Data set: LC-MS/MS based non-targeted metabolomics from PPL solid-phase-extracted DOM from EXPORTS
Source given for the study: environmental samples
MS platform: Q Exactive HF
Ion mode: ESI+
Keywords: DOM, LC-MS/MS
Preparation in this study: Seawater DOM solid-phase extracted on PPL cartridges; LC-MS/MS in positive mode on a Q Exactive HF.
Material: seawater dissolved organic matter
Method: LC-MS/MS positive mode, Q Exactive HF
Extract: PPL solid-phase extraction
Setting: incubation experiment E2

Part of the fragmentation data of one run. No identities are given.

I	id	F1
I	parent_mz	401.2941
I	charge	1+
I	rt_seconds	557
#Ion m/z	I
70.992	2
74.097	100
80.948	4
81.070	2
117.921	2
147.186	4
183.162	11
303.333	5
343.131	12
352.414	3

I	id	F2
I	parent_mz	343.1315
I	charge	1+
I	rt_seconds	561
#Ion m/z	I
55.055	7
69.070	6
77.006	8
95.016	15
107.085	7
109.100	7
147.117	6
169.101	6
171.116	7
183.117	6
223.148	7
227.107	7
249.108	9
343.131	100

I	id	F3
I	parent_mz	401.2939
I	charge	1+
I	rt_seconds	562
#Ion m/z	I
57.071	3
74.097	100
80.948	3
147.186	4
183.162	10
185.134	3
189.811	3
220.790	4
343.131	18

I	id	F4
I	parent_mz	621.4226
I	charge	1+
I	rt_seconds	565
#Ion m/z	I
57.071	3
62.933	2
74.097	100
75.100	3
147.186	8
183.162	44
185.159	11
211.153	3
223.281	4
621.422	4

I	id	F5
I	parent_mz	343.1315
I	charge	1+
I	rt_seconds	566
#Ion m/z	I
68.949	5
69.071	6
74.097	10
95.016	12
95.086	9
105.070	5
107.086	7
143.085	4
221.990	10
251.178	5
283.170	5
297.186	7
297.221	6
343.131	100

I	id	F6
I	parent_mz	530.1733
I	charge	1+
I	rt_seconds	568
#Ion m/z	I
57.071	3
58.907	3
73.047	38
74.097	38
91.058	52
114.074	6
303.313	3
303.349	2
326.967	6
344.976	100
367.994	6
415.036	24
530.173	99

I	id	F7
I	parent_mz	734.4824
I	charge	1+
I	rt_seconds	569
#Ion m/z	I
61.053	5
74.097	100
147.186	11
171.098	5
183.163	34
185.159	36
207.812	5
261.113	5

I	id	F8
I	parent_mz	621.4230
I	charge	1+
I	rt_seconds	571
#Ion m/z	I
74.097	100
147.186	6
183.162	58
185.160	11
322.268	2
328.672	2
337.134	3
399.659	3
484.027	3

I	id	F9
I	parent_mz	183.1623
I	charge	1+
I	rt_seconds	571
#Ion m/z	I
57.071	15
72.938	5
74.097	100
81.070	5
105.034	17
113.964	26
118.968	8
118.991	6
131.974	12
137.002	6
141.983	5
155.086	6
159.969	6
168.093	9

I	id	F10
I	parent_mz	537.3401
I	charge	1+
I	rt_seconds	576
#Ion m/z	I
74.097	17
111.042	3
168.847	4
218.146	17
275.230	4
277.718	4
537.341	100

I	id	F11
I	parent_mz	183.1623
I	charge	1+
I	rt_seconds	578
#Ion m/z	I
56.943	4
57.071	9
74.097	100
81.070	3
95.086	4
105.034	10
113.964	15
118.968	8
118.992	5
131.975	6
137.002	5
155.086	4
155.975	5
159.970	5

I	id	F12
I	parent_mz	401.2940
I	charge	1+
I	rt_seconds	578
#Ion m/z	I
57.070	4
67.055	3
74.097	100
80.948	4
95.086	3
147.186	4
165.091	3
183.162	10
298.301	5
337.221	3
343.132	20
393.460	3
393.916	3
401.288	8

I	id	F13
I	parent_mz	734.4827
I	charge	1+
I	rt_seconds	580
#Ion m/z	I
74.097	100
88.985	5
93.070	5
147.186	13
183.162	49
185.160	45
272.857	6
303.310	8
303.342	9
305.306	5
592.535	6
691.803	5

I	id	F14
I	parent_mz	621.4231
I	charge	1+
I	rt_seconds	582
#Ion m/z	I
74.097	100
147.186	10
183.163	44
185.160	11
321.838	3
336.347	3
466.047	2
621.417	18

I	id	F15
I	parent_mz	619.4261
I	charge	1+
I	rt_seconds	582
#Ion m/z	I
56.046	3
71.086	4
74.097	100
89.995	3
147.185	8
183.162	81
301.266	3
379.183	4
499.363	6

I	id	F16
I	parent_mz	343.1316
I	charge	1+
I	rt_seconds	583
#Ion m/z	I
69.070	6
74.097	5
93.070	6
95.086	10
105.033	7
107.086	6
109.102	5
183.116	5
197.132	6
221.133	5
283.168	5
297.222	6
343.131	100

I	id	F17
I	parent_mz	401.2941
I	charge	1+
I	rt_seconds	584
#Ion m/z	I
57.071	4
74.097	100
77.953	3
80.949	5
137.861	4
147.186	5
183.163	15
220.139	12
235.151	3
343.131	24

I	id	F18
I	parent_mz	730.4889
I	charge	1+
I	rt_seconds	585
#Ion m/z	I
74.097	100
107.939	3
147.186	14
183.162	87
185.159	18
217.956	7
217.982	7
292.230	4
303.323	4
605.423	4
621.704	3
650.449	4

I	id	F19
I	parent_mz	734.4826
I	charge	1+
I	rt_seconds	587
#Ion m/z	I
70.042	5
74.097	100
147.186	12
183.162	47
185.159	34
207.888	5
226.224	6
303.320	8
488.807	4
552.199	5

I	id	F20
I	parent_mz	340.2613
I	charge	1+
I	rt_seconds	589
#Ion m/z	I
57.071	12
74.097	100
98.985	41
109.102	3
155.047	6
205.163	3
221.863	5

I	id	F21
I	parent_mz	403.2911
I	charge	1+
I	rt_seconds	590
#Ion m/z	I
53.041	3
74.097	100
80.948	3
82.946	4
109.028	3
147.187	6
173.966	3
183.163	7
219.985	5
277.291	3
343.132	12
375.167	17
398.184	5

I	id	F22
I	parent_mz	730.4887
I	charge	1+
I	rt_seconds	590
#Ion m/z	I
74.097	100
105.981	3
147.186	15
183.162	89
185.159	20
292.226	9
294.225	4
303.340	3
401.293	3
450.791	2
605.420	6
650.451	4

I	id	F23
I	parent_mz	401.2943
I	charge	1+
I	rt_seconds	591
#Ion m/z	I
56.024	3
57.071	5
74.097	100
75.002	3
77.052	3
80.948	13
147.186	4
161.937	3
182.078	3
183.163	10
303.312	4
303.345	3
343.132	37

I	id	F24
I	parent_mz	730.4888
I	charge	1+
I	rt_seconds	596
#Ion m/z	I
74.097	100
83.097	3
125.015	3
139.046	3
147.186	14
183.162	90
185.159	14
256.814	4
292.228	6
294.226	4
303.321	4
605.423	6
650.454	7

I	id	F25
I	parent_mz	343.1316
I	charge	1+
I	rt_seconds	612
#Ion m/z	I
81.070	5
105.034	5
107.086	7
109.101	5
147.117	12
150.837	4
223.762	7
223.784	5
283.172	5
343.131	100

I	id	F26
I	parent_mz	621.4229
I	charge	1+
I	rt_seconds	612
#Ion m/z	I
58.004	2
74.097	100
114.093	3
122.051	3
147.186	9
183.162	51
185.159	11
244.754	3
276.799	3
356.357	4
429.687	3
443.184	3
621.419	4

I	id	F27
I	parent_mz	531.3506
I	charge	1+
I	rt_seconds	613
#Ion m/z	I
74.097	11
80.948	4
217.750	21
217.774	8
303.254	4
413.057	4
531.349	100

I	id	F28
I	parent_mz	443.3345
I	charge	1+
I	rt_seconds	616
#Ion m/z	I
65.894	3
74.097	14
153.018	4
183.919	4
210.983	3
217.105	26
385.182	8
443.340	100

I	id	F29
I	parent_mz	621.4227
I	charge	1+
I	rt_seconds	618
#Ion m/z	I
57.071	3
74.097	100
129.889	2
147.186	13
183.162	50
185.159	13
217.214	13
303.329	3
535.918	2
621.426	2

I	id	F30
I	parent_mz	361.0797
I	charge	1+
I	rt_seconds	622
#Ion m/z	I
69.070	7
74.097	7
145.102	6
210.975	7
217.097	17
217.123	22
235.114	8
249.127	8
264.151	12
303.331	8
361.079	100

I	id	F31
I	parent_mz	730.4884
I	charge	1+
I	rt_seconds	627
#Ion m/z	I
74.097	100
147.186	18
183.162	94
185.160	19
218.012	4
218.036	3
292.228	6
401.292	3
403.289	2

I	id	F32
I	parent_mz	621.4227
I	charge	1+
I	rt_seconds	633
#Ion m/z	I
74.097	100
147.186	11
183.162	56
185.160	14
621.432	3

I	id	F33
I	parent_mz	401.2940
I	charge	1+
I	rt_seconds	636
#Ion m/z	I
57.071	2
74.097	100
147.186	4
183.162	12
217.918	3
303.326	2
343.132	3
345.049	4

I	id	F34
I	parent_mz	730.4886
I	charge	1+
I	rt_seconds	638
#Ion m/z	I
57.071	2
74.097	100
147.186	14
183.162	96
185.159	18
292.228	5
294.226	5
401.295	2
403.290	4

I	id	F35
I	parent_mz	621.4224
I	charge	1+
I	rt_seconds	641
#Ion m/z	I
57.071	3
74.097	100
147.186	12
177.066	2
183.162	84
185.160	20
217.058	11
217.084	5
221.755	3
257.890	2
303.317	5
325.680	2

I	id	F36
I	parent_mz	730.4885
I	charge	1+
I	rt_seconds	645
#Ion m/z	I
74.097	100
147.186	12
183.162	91
185.159	17
292.230	3
294.226	3
403.290	3

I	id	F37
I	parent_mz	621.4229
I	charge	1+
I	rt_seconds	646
#Ion m/z	I
74.097	100
147.186	9
183.162	50
185.160	13
219.243	3

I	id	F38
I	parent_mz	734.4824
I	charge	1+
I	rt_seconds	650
#Ion m/z	I
57.071	3
74.097	100
147.186	15
183.162	56
184.165	4
185.159	57
186.163	2
292.227	2
294.225	5
405.286	3

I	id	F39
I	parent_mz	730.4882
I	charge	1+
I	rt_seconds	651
#Ion m/z	I
74.097	100
147.186	14
183.162	92
185.159	18
217.177	2
292.228	4
294.226	2
401.294	2
403.290	2

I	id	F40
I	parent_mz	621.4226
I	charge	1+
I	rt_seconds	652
#Ion m/z	I
74.097	100
147.186	11
183.162	48
185.159	11

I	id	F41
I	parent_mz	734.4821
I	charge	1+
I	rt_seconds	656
#Ion m/z	I
74.097	100
75.101	2
142.159	4
147.186	12
183.162	48
184.165	2
185.159	43
217.229	3
217.256	3
294.225	3

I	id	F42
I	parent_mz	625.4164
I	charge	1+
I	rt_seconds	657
#Ion m/z	I
74.097	100
75.100	3
147.185	9
171.015	3
183.162	28
184.166	2
185.159	33
303.344	3

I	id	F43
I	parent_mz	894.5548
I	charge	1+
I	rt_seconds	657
#Ion m/z	I
74.097	95
147.186	17
183.162	100
184.165	2
185.159	34
218.002	10
292.228	8
294.227	9
401.292	16
403.290	24
405.289	3
812.554	2

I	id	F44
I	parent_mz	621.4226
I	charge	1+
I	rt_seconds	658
#Ion m/z	I
74.097	100
147.186	9
183.162	54
185.159	13

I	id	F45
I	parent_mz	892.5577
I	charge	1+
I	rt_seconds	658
#Ion m/z	I
74.097	75
147.186	15
183.163	100
185.160	12
189.845	2
292.228	7
294.224	2
401.294	19
403.291	11
500.261	2
576.399	2

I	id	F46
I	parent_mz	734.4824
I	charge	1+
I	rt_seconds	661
#Ion m/z	I
74.097	100
75.100	3
142.159	11
147.186	12
183.162	46
184.165	3
185.159	48
186.163	2
294.227	3
303.335	2

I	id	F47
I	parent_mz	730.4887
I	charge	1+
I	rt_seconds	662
#Ion m/z	I
74.097	100
147.186	13
183.162	89
185.159	18
292.228	5
401.295	2
403.291	2

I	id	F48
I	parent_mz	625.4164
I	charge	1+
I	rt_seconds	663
#Ion m/z	I
74.097	100
75.100	4
147.186	10
171.015	3
183.162	17
185.159	30

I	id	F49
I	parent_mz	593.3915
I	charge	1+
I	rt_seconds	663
#Ion m/z	I
57.071	5
74.097	100
89.060	4
147.186	11
183.162	57
185.160	14
219.940	7
219.963	7
309.328	5
310.311	13
331.950	4
331.994	4
458.420	4
492.058	4

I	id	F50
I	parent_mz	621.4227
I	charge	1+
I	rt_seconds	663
#Ion m/z	I
74.097	100
147.186	11
183.162	57
185.159	14

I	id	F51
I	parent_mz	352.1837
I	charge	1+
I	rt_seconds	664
#Ion m/z	I
74.097	100
96.079	19
132.055	50
134.053	25

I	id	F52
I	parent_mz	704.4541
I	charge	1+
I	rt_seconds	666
#Ion m/z	I
74.097	100
91.963	6
147.186	6
183.163	49
185.160	38
548.910	5

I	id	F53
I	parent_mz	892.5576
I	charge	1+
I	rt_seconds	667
#Ion m/z	I
74.097	65
138.854	3
147.186	15
183.162	100
185.159	11
292.228	9
294.223	5
401.294	27
403.291	16
428.093	3
520.749	3
555.144	3

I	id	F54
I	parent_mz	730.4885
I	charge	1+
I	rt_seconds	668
#Ion m/z	I
74.097	100
147.186	15
183.162	92
185.159	18
216.957	3
292.228	5
294.225	3

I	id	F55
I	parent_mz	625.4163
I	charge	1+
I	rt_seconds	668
#Ion m/z	I
57.071	3
74.097	100
75.100	3
147.185	9
183.163	28
185.159	37
217.159	4
217.184	10
303.340	4

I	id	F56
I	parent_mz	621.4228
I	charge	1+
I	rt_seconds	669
#Ion m/z	I
74.097	100
147.186	10
183.162	51
185.159	14

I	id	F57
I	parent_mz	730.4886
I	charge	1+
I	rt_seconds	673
#Ion m/z	I
74.097	100
147.186	14
183.162	92
185.159	18
292.227	6
294.227	2
401.296	3
403.294	3

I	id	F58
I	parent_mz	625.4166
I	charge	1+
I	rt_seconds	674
#Ion m/z	I
74.097	100
75.100	5
147.186	7
171.014	7
183.162	29
185.160	37
230.019	3
383.364	3
415.295	3
525.792	3

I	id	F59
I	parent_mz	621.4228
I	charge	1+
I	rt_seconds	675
#Ion m/z	I
74.097	100
147.186	10
183.162	60
185.159	14
217.954	4

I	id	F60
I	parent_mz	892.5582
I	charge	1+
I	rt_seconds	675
#Ion m/z	I
74.097	97
147.186	15
183.163	100
185.159	12
188.161	5
289.323	6
292.228	8
401.295	24
403.290	14
443.524	5

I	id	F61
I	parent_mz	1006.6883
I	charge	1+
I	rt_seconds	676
#Ion m/z	I
74.097	100
75.100	2
303.321	3
386.273	11
459.361	18

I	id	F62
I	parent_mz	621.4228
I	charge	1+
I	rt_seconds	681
#Ion m/z	I
57.070	2
74.097	100
147.186	8
183.162	60
185.159	15
217.936	3
217.962	5
303.329	2

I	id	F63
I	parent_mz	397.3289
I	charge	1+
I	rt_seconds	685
#Ion m/z	I
74.097	10
80.948	10
117.978	5
132.003	5
172.204	5
303.316	8
339.156	6
357.145	11
397.330	100

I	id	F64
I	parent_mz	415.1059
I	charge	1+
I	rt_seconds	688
#Ion m/z	I
74.097	4
80.948	23
149.074	5
216.882	12
303.337	4
357.147	100
398.173	6

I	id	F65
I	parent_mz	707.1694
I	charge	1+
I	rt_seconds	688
#Ion m/z	I
64.004	5
74.097	34
179.160	6
343.266	5
357.148	17
358.147	7
359.147	8
371.162	10
372.164	7
373.119	7
504.527	5
505.731	5
587.411	7
707.169	100

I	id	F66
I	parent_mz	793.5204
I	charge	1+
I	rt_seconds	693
#Ion m/z	I
57.071	5
57.988	5
74.097	72
113.996	6
176.787	4
256.068	5
335.165	100
347.071	5
357.149	9
376.195	14
460.396	5
567.709	6

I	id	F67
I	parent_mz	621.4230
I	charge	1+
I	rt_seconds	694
#Ion m/z	I
58.964	5
74.097	100
139.097	5
147.186	12
183.162	54
185.160	7
303.325	14
357.151	6
539.825	5
588.324	5
621.430	8

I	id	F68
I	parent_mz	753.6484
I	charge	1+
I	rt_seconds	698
#Ion m/z	I
74.097	9
157.975	7
357.147	11
472.376	28
753.650	100

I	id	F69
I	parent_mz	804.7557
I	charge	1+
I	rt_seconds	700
#Ion m/z	I
56.050	2
74.097	14
86.092	2
109.102	4
154.123	38
174.066	3
186.149	100
357.147	4
412.826	2
418.370	5
450.394	3
540.894	2
723.909	3
756.831	2

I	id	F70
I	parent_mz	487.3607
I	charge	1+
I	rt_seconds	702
#Ion m/z	I
57.945	4
74.097	16
80.948	8
81.042	4
138.956	4
253.022	4
340.329	5
357.425	4
371.163	19
428.998	5
487.362	100

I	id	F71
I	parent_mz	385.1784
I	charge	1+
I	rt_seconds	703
#Ion m/z	I
59.009	7
74.097	10
117.039	6
235.868	8
303.312	8
303.345	8
360.095	6
385.180	100

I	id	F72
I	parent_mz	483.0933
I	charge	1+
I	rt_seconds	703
#Ion m/z	I
62.057	5
64.978	5
80.948	21
89.060	6
90.978	5
261.071	5
357.100	8
357.147	100
362.920	5
398.171	5
406.137	5
442.297	7

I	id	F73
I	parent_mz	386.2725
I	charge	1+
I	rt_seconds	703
#Ion m/z	I
57.071	17
74.097	100
303.339	9

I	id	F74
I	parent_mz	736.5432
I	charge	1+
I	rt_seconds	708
#Ion m/z	I
57.071	13
74.097	100
383.140	4
439.204	7
495.266	10
551.328	6
607.391	3

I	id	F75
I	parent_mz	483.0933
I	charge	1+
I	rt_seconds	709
#Ion m/z	I
80.948	18
164.861	5
303.325	7
338.664	5
357.100	8
357.147	100
397.467	5
442.300	8
457.072	4

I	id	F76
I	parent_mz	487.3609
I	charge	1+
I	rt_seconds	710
#Ion m/z	I
74.097	26
80.948	8
83.057	4
271.953	3
363.217	4
371.162	16
487.361	100

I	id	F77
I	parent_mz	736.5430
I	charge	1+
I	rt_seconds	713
#Ion m/z	I
57.071	12
74.097	100
87.863	3
116.863	3
161.030	3
195.860	3
202.115	3
357.147	7
439.202	7
449.193	3
495.263	12
551.321	6
607.384	3

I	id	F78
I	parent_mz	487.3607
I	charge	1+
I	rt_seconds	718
#Ion m/z	I
64.978	5
74.097	26
80.948	8
107.006	4
150.118	3
294.805	4
371.163	13
470.430	4
487.361	100

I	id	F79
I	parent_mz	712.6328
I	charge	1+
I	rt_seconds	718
#Ion m/z	I
74.097	8
129.988	6
431.360	32
457.377	28
457.437	5
512.211	5
524.168	5
680.807	4
712.631	100

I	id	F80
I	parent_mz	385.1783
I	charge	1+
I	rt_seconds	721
#Ion m/z	I
81.033	4
303.327	10
340.725	5
385.179	100

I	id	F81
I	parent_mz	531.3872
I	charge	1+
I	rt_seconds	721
#Ion m/z	I
62.054	5
74.097	5
80.949	9
172.020	5
216.853	9
216.879	31
283.326	6
303.306	6
303.340	11
349.184	6
357.148	46
425.192	6
531.388	100

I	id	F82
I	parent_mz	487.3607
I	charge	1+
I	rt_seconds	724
#Ion m/z	I
64.978	5
74.097	27
80.948	10
247.037	4
371.162	10
487.361	100

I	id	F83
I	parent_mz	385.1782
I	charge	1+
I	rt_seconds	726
#Ion m/z	I
74.097	14
83.976	4
196.201	4
254.314	4
303.335	8
385.180	100

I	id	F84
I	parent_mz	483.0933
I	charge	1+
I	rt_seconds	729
#Ion m/z	I
62.983	2
80.948	13
90.977	3
214.252	2
217.266	11
303.320	3
357.147	100
357.198	3
373.092	2
398.172	5

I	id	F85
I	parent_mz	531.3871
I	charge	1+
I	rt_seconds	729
#Ion m/z	I
74.097	6
80.948	10
241.294	5
357.148	34
531.387	100

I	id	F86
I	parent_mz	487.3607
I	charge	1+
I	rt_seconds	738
#Ion m/z	I
74.097	18
80.071	3
94.990	3
204.181	4
224.097	4
229.864	4
371.163	10
430.270	4
487.359	100

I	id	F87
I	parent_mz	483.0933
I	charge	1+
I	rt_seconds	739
#Ion m/z	I
80.948	16
82.945	3
90.977	3
151.806	3
161.815	3
303.334	5
357.147	100
398.174	5
453.746	3

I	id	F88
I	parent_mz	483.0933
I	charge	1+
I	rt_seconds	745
#Ion m/z	I
50.997	4
74.097	5
80.949	25
82.945	8
90.977	7
181.228	4
183.879	4
357.147	100
398.171	5
422.959	5
457.922	4

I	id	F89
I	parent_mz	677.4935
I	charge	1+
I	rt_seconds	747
#Ion m/z	I
74.097	100
80.948	6
219.868	13
231.935	4
293.117	4
357.148	12

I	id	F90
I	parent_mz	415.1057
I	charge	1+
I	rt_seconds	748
#Ion m/z	I
80.948	26
82.945	7
90.977	3
108.904	3
114.115	3
210.892	2
212.110	3
217.140	11
217.166	6
303.337	5
357.147	100
398.177	4

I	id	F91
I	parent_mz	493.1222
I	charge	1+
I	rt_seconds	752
#Ion m/z	I
64.070	3
67.042	3
74.097	12
90.977	5
217.935	11
217.960	7
357.147	100
413.325	21
460.190	4
